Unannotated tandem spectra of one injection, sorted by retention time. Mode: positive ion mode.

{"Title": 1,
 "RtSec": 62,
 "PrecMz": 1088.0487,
 "mz": [167.045,167.069,168.036,168.103,176.067,533.856,628.875,648.841,839.266,887.206],
 "intensity": [0.870,0.333,1.000,0.300,0.324,0.237,0.367,0.285,0.246,0.290]}

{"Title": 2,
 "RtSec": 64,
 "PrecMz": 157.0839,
 "mz": [86.069,89.940,95.973,106.992,116.979,125.005,131.994,140.085,141.051,157.087],
 "intensity": [0.496,0.355,0.463,0.851,0.545,0.529,0.256,0.628,0.488,1.000]}

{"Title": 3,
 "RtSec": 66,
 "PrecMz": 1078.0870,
 "mz": [102.957,157.081,159.065,331.906,689.105,701.391,720.813,857.918,865.937,886.531],
 "intensity": [0.169,1.000,0.173,0.166,0.169,0.210,0.210,0.197,0.197,0.176]}

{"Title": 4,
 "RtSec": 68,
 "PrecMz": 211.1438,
 "mz": [105.032,149.064,164.040,166.135,168.021,175.100,183.147,183.915,195.122,211.147],
 "intensity": [0.454,0.454,0.481,0.574,0.324,0.574,0.481,0.176,0.500,1.000]}

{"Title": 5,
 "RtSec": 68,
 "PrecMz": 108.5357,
 "mz": [97.024,97.512,98.512],
 "intensity": [0.284,0.251,1.000]}

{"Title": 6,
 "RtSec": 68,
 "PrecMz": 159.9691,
 "mz": [98.068,100.074,101.000,102.969,112.953,130.964,141.957,143.077,150.058,159.973],
 "intensity": [0.536,0.473,0.636,0.446,0.427,0.391,1.000,0.664,0.482,0.555]}

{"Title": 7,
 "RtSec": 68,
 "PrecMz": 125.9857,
 "mz": [81.036,84.961,88.946,108.939],
 "intensity": [0.225,1.000,0.206,0.211]}

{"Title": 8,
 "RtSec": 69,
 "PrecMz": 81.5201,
 "mz": [79.019],
 "intensity": [1.000]}

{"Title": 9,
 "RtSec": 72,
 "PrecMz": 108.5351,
 "mz": [87.003,98.512,101.087],
 "intensity": [0.454,1.000,0.084]}

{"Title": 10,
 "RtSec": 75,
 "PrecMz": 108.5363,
 "mz": [90.233,98.511,99.530],
 "intensity": [0.337,1.000,0.049]}

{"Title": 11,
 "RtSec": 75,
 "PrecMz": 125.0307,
 "mz": [84.960,108.046,122.033,125.033],
 "intensity": [0.667,0.357,0.363,1.000]}

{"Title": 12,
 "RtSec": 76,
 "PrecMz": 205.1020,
 "mz": [76.039,98.998,142.074,159.093,163.005,169.087,173.117,179.963,181.947,188.072],
 "intensity": [0.299,0.274,0.336,0.390,0.286,0.315,0.295,0.249,0.394,1.000]}

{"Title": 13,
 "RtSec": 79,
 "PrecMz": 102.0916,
 "mz": [84.957,85.030,88.022,89.025,91.024,97.026,102.088],
 "intensity": [0.526,0.571,1.000,0.414,0.414,0.542,0.805]}

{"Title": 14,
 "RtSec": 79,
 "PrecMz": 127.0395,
 "mz": [84.957,127.040],
 "intensity": [0.445,1.000]}

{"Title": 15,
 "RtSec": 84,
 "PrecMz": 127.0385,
 "mz": [102.975,108.042,116.938,127.041],
 "intensity": [0.285,0.339,0.139,1.000]}

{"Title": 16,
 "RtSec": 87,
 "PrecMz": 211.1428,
 "mz": [88.041,125.031,125.985,126.056,133.113,136.116,167.959,195.120,204.997,211.147],
 "intensity": [0.646,0.417,0.520,0.402,0.677,0.441,0.441,0.441,0.465,1.000]}

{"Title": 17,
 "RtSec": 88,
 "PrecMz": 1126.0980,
 "mz": [188.067,193.214,205.097,209.110,283.121,488.035,603.840,789.977,870.805,922.010],
 "intensity": [0.931,0.152,1.000,0.161,0.147,0.163,0.144,0.199,0.172,0.499]}

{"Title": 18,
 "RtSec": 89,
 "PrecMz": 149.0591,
 "mz": [84.961,126.995,130.015,131.928,133.031],
 "intensity": [0.861,0.200,1.000,0.723,0.723]}

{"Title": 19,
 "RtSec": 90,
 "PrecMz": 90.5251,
 "mz": [79.016,85.519,88.024],
 "intensity": [0.539,0.359,1.000]}

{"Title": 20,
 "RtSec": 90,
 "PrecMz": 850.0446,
 "mz": [227.921,425.119,431.953,451.950,556.787,657.636,691.027,694.978,807.998,850.049],
 "intensity": [0.364,0.203,0.206,0.227,0.203,0.238,0.210,0.210,1.000,0.311]}

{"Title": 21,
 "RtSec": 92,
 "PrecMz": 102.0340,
 "mz": [75.991,79.018,82.024,84.959,88.023,88.888,97.022],
 "intensity": [0.273,0.883,1.000,0.468,1.000,0.428,0.182]}

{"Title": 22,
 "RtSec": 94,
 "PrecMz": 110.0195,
 "mz": [79.020,87.003,97.031,99.011,110.022],
 "intensity": [1.000,0.771,0.795,0.639,0.650]}

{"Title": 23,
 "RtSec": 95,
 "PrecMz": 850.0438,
 "mz": [176.064,227.925,299.138,411.931,430.790,471.952,765.857,808.001,809.009,850.056],
 "intensity": [0.259,0.454,0.278,0.361,0.259,0.254,0.317,1.000,0.673,0.542]}

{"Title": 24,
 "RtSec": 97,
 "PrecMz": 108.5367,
 "mz": [87.073,96.008,97.026,98.998,106.060],
 "intensity": [0.200,1.000,0.800,0.235,0.306]}

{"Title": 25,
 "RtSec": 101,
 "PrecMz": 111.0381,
 "mz": [87.005,99.010,111.040],
 "intensity": [0.950,1.000,0.767]}

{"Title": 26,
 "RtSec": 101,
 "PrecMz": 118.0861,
 "mz": [113.965,118.086],
 "intensity": [0.104,1.000]}

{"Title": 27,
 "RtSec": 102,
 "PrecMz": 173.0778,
 "mz": [83.048,114.092,115.011,132.099,150.017,155.077,157.049,162.005,173.078],
 "intensity": [0.404,0.346,0.500,0.434,0.257,0.574,0.529,0.257,1.000]}

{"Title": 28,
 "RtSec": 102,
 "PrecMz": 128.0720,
 "mz": [97.027,101.059,128.069],
 "intensity": [0.882,0.949,1.000]}

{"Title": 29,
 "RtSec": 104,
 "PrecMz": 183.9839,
 "mz": [97.970,113.962,115.968,130.962,139.002,141.957,148.973,159.971,160.966,165.096],
 "intensity": [0.259,0.551,0.342,0.293,0.327,0.522,0.273,1.000,0.322,0.366]}

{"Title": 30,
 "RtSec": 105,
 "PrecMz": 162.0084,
 "mz": [84.957,115.979,125.982,139.996,157.188],
 "intensity": [0.418,1.000,0.209,0.345,0.055]}

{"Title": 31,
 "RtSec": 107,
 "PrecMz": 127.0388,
 "mz": [84.957,85.028,98.082,110.029,127.037],
 "intensity": [0.828,0.469,0.407,0.310,1.000]}

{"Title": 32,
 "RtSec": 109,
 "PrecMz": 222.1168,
 "mz": [107.049,136.077,151.092,159.972,176.109,178.138,180.117,188.977,205.083,216.975],
 "intensity": [0.453,0.500,0.406,0.508,0.398,0.750,0.352,0.305,1.000,0.406]}

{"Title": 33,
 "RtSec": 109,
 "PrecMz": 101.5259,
 "mz": [79.014,91.024,97.031],
 "intensity": [1.000,0.897,0.691]}

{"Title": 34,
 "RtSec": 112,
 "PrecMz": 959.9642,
 "mz": [355.919,472.086,556.805,598.629,606.809,676.819,791.332,846.949,848.859,959.966],
 "intensity": [0.171,0.236,0.200,0.244,0.218,0.244,0.233,0.164,0.247,1.000]}

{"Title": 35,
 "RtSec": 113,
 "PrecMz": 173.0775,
 "mz": [84.959,97.065,101.059,126.092,128.039,130.058,137.038,157.086,164.945,173.079],
 "intensity": [0.300,0.417,0.369,0.342,0.246,0.342,0.251,0.225,0.278,1.000]}

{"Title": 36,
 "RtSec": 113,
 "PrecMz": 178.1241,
 "mz": [89.058,104.004,132.008,143.975,147.044,158.970,159.035,178.121],
 "intensity": [0.382,0.169,0.155,0.203,0.304,0.193,0.237,1.000]}

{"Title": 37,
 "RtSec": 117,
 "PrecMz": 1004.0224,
 "mz": [214.989,224.170,239.086,313.038,390.975,611.991,721.758,733.679,941.503,943.997],
 "intensity": [0.185,0.236,0.179,0.166,0.185,0.169,0.144,0.147,0.150,1.000]}

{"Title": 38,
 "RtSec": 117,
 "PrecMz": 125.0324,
 "mz": [84.959],
 "intensity": [1.000]}

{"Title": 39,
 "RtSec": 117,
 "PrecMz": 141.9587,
 "mz": [82.024,83.024,90.957,96.082,97.968,115.084,120.023,124.042,131.971,141.959],
 "intensity": [0.541,0.496,0.685,0.441,1.000,0.631,0.459,0.478,0.532,0.585]}

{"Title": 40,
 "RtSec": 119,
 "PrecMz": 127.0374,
 "mz": [99.021,108.044,108.063,109.028,110.056,127.040],
 "intensity": [0.342,0.519,0.348,0.424,0.253,1.000]}

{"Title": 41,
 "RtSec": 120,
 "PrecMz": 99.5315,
 "mz": [97.989,99.528],
 "intensity": [0.609,1.000]}

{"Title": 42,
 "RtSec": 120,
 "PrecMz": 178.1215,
 "mz": [89.967,91.052,105.032,115.979,121.952,155.126,155.974,157.059,158.963,175.037],
 "intensity": [0.634,0.747,0.775,0.605,0.718,0.549,0.972,1.000,0.605,0.620]}

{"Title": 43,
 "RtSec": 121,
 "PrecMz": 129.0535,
 "mz": [88.948,93.074,110.058,111.084,112.046],
 "intensity": [1.000,0.907,0.512,0.860,0.954]}

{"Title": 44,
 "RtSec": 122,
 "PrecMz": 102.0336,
 "mz": [78.993,79.016,80.016,86.899,88.022,100.120],
 "intensity": [0.165,1.000,0.204,0.215,0.538,0.079]}

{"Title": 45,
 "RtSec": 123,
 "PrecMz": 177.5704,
 "mz": [119.052,140.000,148.051,150.010,157.058,158.057,166.062,167.041,175.067,175.100],
 "intensity": [0.236,0.243,0.292,0.240,0.577,0.277,1.000,0.273,0.543,0.236]}

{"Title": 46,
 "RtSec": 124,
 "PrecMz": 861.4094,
 "mz": [183.043,258.080,268.096,329.129,373.103,441.170,459.176,501.192,587.261,588.264],
 "intensity": [0.242,0.106,0.130,0.099,0.140,0.099,0.134,0.141,1.000,0.512]}

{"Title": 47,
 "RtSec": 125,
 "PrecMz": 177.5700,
 "mz": [95.087,119.048,124.008,128.988,132.003,154.943,157.056,166.062,167.064,175.068],
 "intensity": [0.423,0.555,0.489,0.503,0.409,0.453,0.913,1.000,0.489,0.905]}

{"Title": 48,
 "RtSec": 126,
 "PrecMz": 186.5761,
 "mz": [89.937,101.079,143.058,157.060,163.120,165.042,174.049,175.073,179.068,185.027],
 "intensity": [0.837,0.737,0.825,0.925,0.788,0.888,0.900,1.000,0.925,0.812]}

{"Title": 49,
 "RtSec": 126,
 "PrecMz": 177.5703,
 "mz": [83.087,101.099,156.036,157.004,157.058,157.994,165.042,166.064,166.142,175.065],
 "intensity": [0.241,0.241,0.336,0.296,0.460,0.248,0.445,0.255,0.259,1.000]}

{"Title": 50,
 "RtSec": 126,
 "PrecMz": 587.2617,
 "mz": [219.066,268.092,297.142,313.116,313.173,314.125,327.131,329.107,353.068,587.263],
 "intensity": [0.547,0.284,0.331,0.968,0.252,0.324,0.277,0.237,0.425,1.000]}

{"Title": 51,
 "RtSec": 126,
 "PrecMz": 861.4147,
 "mz": [183.047,268.093,314.110,373.097,415.109,459.180,501.188,503.179,587.257,588.263],
 "intensity": [0.333,0.224,0.203,0.201,0.306,0.240,0.318,0.226,1.000,0.238]}

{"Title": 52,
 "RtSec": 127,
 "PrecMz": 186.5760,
 "mz": [89.961,128.956,143.993,152.081,163.123,166.067,169.071,174.043,175.067,177.054],
 "intensity": [0.492,0.476,0.516,0.468,0.444,0.881,0.548,0.556,1.000,0.476]}

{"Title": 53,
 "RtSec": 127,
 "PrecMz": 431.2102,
 "mz": [84.043,93.068,111.084,130.049,257.149,285.138,297.136,302.058,372.182,413.142],
 "intensity": [0.550,0.473,0.876,0.783,1.000,0.520,0.636,0.558,0.496,0.535]}

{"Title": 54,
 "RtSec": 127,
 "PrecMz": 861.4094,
 "mz": [183.044,269.110,399.094,415.115,451.181,518.232,587.260,588.263,589.178,589.262],
 "intensity": [0.103,0.118,0.113,0.207,0.104,0.103,1.000,0.262,0.103,0.118]}

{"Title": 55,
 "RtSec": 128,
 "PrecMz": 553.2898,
 "mz": [102.051,147.073,162.023,257.151,262.110,275.162,279.138,281.171,297.141,518.992],
 "intensity": [0.497,0.364,0.606,0.661,0.606,0.473,1.000,0.794,0.491,0.479]}

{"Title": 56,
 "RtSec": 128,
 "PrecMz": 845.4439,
 "mz": [275.163,297.144,298.142,307.991,448.007,550.995,573.280,587.254,695.680,807.994],
 "intensity": [0.324,1.000,0.219,0.179,0.179,0.189,0.172,0.176,0.202,0.176]}

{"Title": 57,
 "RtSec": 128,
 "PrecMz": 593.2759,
 "mz": [191.041,197.032,233.051,275.158,297.143,297.209,319.126,320.130,398.034,586.147],
 "intensity": [0.520,0.307,0.260,0.255,0.407,0.268,1.000,0.247,0.260,0.251]}

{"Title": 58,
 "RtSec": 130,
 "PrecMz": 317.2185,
 "mz": [111.074,127.087,172.125,189.067,189.135,216.115,231.999,278.020,282.190,317.218],
 "intensity": [0.119,0.115,0.111,0.113,0.234,0.151,0.117,0.125,0.210,1.000]}

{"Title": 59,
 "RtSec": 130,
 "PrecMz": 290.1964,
 "mz": [109.061,139.038,149.132,161.067,165.053,194.984,200.069,204.130,207.073,290.193],
 "intensity": [0.224,0.789,0.232,0.307,0.477,0.241,0.228,0.224,0.386,1.000]}

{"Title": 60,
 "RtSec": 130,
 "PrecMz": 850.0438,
 "mz": [223.067,248.920,274.959,317.950,345.807,531.941,543.962,807.996,808.987,809.004],
 "intensity": [0.246,0.242,0.242,0.259,0.259,0.250,0.250,1.000,0.292,0.326]}

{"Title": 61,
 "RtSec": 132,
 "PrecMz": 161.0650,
 "mz": [97.970,101.001,103.047,114.096,118.941,132.978,137.992,139.052,146.022,161.066],
 "intensity": [0.252,0.190,0.139,0.171,0.155,0.135,0.158,0.387,0.177,1.000]}

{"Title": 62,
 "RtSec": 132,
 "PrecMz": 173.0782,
 "mz": [107.047,112.082,116.073,118.071,131.928,131.999,134.839,142.925,150.012,173.081],
 "intensity": [0.434,0.558,0.575,0.327,0.372,0.522,0.053,0.451,0.611,1.000]}

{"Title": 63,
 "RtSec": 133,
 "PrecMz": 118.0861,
 "mz": [96.009,118.087],
 "intensity": [0.165,1.000]}

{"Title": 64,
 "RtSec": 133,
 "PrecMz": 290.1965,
 "mz": [99.043,121.102,139.040,169.012,202.998,213.049,290.199],
 "intensity": [0.517,0.098,0.713,0.205,0.443,0.328,1.000]}

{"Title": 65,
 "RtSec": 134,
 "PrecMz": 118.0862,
 "mz": [108.856,118.087],
 "intensity": [0.150,1.000]}

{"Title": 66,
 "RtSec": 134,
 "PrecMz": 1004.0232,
 "mz": [223.100,271.099,371.209,479.810,528.021,658.952,793.677,943.988,945.001,946.970],
 "intensity": [0.132,0.114,0.164,0.118,0.159,0.191,0.125,1.000,0.170,0.161]}

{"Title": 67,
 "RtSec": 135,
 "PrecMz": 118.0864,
 "mz": [117.068,118.063,118.087,118.121],
 "intensity": [0.122,0.212,1.000,0.116]}

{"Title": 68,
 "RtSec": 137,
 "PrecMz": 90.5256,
 "mz": [88.024],
 "intensity": [1.000]}

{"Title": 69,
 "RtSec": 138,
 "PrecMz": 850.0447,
 "mz": [174.000,226.043,228.909,289.924,401.871,403.091,807.056,807.996,809.006,850.049],
 "intensity": [0.322,0.331,0.249,0.262,0.271,0.253,0.279,1.000,0.266,0.674]}

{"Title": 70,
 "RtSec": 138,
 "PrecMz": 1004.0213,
 "mz": [157.084,175.037,342.845,496.840,549.041,560.804,714.263,943.984,944.997,945.986],
 "intensity": [0.268,0.288,0.254,0.249,0.259,0.244,0.234,1.000,0.346,0.254]}

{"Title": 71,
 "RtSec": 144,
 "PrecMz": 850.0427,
 "mz": [272.912,432.756,451.956,543.943,583.954,658.094,727.451,807.998,808.990,809.023],
 "intensity": [0.326,0.331,0.343,0.401,0.285,0.320,0.343,1.000,0.413,0.541]}

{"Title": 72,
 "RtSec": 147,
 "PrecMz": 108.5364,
 "mz": [98.511],
 "intensity": [1.000]}

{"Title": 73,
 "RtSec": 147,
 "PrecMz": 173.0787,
 "mz": [97.063,98.070,102.944,113.058,129.019,131.928,140.950,154.983,155.107,173.076],
 "intensity": [0.257,0.257,0.297,0.272,0.262,0.292,0.376,0.282,0.297,1.000]}

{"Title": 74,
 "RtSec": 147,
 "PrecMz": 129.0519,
 "mz": [82.067,84.045,97.029,101.057,111.040,111.068,111.082,115.026,118.011,126.058],
 "intensity": [0.555,0.472,0.694,1.000,0.518,0.593,0.546,0.518,0.666,0.583]}

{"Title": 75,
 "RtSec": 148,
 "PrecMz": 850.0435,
 "mz": [123.045,246.926,325.218,369.896,391.938,564.062,675.976,807.996,809.003,850.055],
 "intensity": [0.410,0.359,0.417,0.442,0.372,0.378,0.378,1.000,0.878,0.545]}

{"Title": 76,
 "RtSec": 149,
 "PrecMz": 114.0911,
 "mz": [112.701,113.960,114.093,114.166,114.347],
 "intensity": [0.127,0.873,1.000,0.336,0.345]}

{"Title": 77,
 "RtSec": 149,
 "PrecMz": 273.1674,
 "mz": [84.045,111.080,116.073,147.083,158.014,168.085,174.128,183.166,188.082,230.977],
 "intensity": [0.877,1.000,0.692,0.908,0.831,0.723,0.769,0.862,0.631,0.969]}

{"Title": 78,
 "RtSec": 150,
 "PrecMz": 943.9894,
 "mz": [203.020,241.907,346.994,356.178,380.135,545.953,628.042,639.763,811.177,943.987],
 "intensity": [0.172,0.203,0.172,0.162,0.200,0.162,0.172,0.225,0.175,1.000]}

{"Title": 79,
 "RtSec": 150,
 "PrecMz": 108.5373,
 "mz": [81.070,81.133,97.510,98.496,98.513,98.632,98.954,99.326],
 "intensity": [0.340,0.052,0.634,0.381,1.000,0.052,0.252,0.082]}

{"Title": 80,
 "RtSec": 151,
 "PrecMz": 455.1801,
 "mz": [234.026,253.995,260.095,277.089,308.057,327.099,339.972,340.097,409.177,410.181],
 "intensity": [0.221,0.226,0.272,0.304,0.272,0.240,0.217,0.221,1.000,0.309]}

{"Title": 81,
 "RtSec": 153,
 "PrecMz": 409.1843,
 "mz": [95.048,109.100,137.136,161.135,171.153,173.156,175.118,176.159,189.165,409.180],
 "intensity": [0.329,0.353,0.290,0.290,0.338,0.372,0.309,0.309,0.329,1.000]}

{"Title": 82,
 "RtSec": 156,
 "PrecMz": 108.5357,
 "mz": [87.004,97.032],
 "intensity": [1.000,0.676]}

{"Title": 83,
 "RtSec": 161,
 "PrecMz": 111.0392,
 "mz": [79.016,87.003,88.022,93.068,97.025,98.017,99.014,99.031,108.018,111.038],
 "intensity": [0.385,0.969,1.000,0.304,0.335,0.348,0.447,0.304,0.298,0.335]}

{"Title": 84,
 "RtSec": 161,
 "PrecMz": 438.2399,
 "mz": [130.046,155.104,160.951,172.088,218.992,238.076,265.104,276.087,277.112,438.240],
 "intensity": [0.653,0.491,0.407,0.415,0.483,0.763,0.466,0.441,0.458,1.000]}

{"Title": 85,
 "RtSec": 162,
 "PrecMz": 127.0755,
 "mz": [81.067,82.063,84.957,85.065,93.018,95.952,109.063,112.955,124.031,127.074],
 "intensity": [0.590,0.517,0.434,1.000,0.467,0.188,0.353,0.410,0.443,1.000]}

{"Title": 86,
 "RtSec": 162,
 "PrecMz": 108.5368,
 "mz": [87.006,98.009,98.510,99.689],
 "intensity": [0.436,0.397,1.000,0.090]}

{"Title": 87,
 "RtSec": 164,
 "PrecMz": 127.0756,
 "mz": [84.961,85.061,86.065,96.986,98.098,108.040,109.047,109.063,111.045,127.074],
 "intensity": [0.619,0.162,0.571,0.609,0.476,0.190,0.429,0.448,0.343,1.000]}

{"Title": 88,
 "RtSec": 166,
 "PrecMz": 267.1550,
 "mz": [161.093,189.086,203.069,204.076,205.085,219.095,249.113,250.117,251.108,267.154],
 "intensity": [0.227,0.244,0.230,0.388,0.241,0.247,1.000,0.522,0.227,0.605]}

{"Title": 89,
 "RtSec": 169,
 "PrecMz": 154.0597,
 "mz": [86.093,89.967,111.863,111.972,121.043,127.037,127.077,141.054,151.031,154.060],
 "intensity": [0.191,0.210,0.213,0.198,0.207,0.191,0.213,0.277,0.191,1.000]}

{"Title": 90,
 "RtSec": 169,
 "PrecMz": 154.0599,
 "mz": [102.047,113.961,116.003,121.045,127.035,127.077,141.014,141.051,142.064,154.059],
 "intensity": [0.240,0.253,0.302,0.227,0.738,0.280,0.204,0.244,0.209,1.000]}

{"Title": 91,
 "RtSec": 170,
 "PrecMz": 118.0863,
 "mz": [96.024,118.086],
 "intensity": [0.109,1.000]}

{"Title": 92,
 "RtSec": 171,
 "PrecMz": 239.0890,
 "mz": [85.025,94.973,120.078,131.107,133.083,158.164,164.040,167.087,202.107,239.090],
 "intensity": [0.087,0.093,0.112,0.084,0.083,0.112,0.087,0.072,0.083,1.000]}

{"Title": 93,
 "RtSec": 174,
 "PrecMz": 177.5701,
 "mz": [97.966,98.851,101.055,111.079,113.963,119.051,142.014,150.024,161.130,166.068],
 "intensity": [0.325,0.471,0.528,1.000,0.398,0.504,0.455,0.455,0.423,0.439]}

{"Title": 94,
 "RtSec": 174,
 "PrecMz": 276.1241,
 "mz": [112.088,154.995,165.094,169.066,197.110,202.113,213.084,228.090,241.098,269.130],
 "intensity": [0.881,0.750,1.000,0.974,0.671,0.737,0.684,0.737,0.750,0.724]}

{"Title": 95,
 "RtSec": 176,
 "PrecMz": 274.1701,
 "mz": [89.058,111.078,122.024,124.080,133.086,146.096,177.116,189.146,199.125,233.130],
 "intensity": [0.456,0.537,0.456,0.423,0.731,0.550,1.000,0.456,0.557,0.436]}

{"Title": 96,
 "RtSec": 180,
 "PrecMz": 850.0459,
 "mz": [431.954,538.966,568.859,584.281,611.740,666.895,676.019,808.002,812.679,850.057],
 "intensity": [0.275,0.271,0.309,0.300,0.357,0.295,0.300,1.000,0.290,0.362]}

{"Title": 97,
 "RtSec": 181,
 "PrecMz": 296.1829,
 "mz": [89.060,102.069,133.087,155.097,175.113,177.114,233.082,239.089,265.169,279.224],
 "intensity": [1.000,0.210,0.599,0.217,0.220,0.392,0.213,0.248,0.217,0.239]}

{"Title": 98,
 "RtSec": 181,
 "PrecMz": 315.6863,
 "mz": [89.059,133.087,149.057,166.088,177.111,188.104,207.054,284.182,296.685,307.170],
 "intensity": [0.638,1.000,0.838,0.646,0.747,0.659,0.445,0.441,0.638,0.555]}

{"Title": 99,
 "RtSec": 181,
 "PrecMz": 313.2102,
 "mz": [89.060,102.066,133.086,155.102,177.113,210.124,221.145,296.183,296.685,307.167],
 "intensity": [0.819,0.574,0.987,0.652,1.000,0.574,0.632,0.735,0.749,0.813]}

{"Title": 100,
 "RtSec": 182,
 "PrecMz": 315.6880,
 "mz": [133.061,135.118,144.076,196.088,197.074,210.117,251.975,258.287,296.692,305.168],
 "intensity": [0.725,0.762,1.000,0.787,0.725,0.812,0.712,0.725,0.762,0.812]}

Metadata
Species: Homo sapiens
Mass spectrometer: maXis
Clinical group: healthy
Treatment: common beauty products applied
Time: week 6
Method: C18 positive ESI, maXis Q-TOF
Material: skin swab, Armpit
Title: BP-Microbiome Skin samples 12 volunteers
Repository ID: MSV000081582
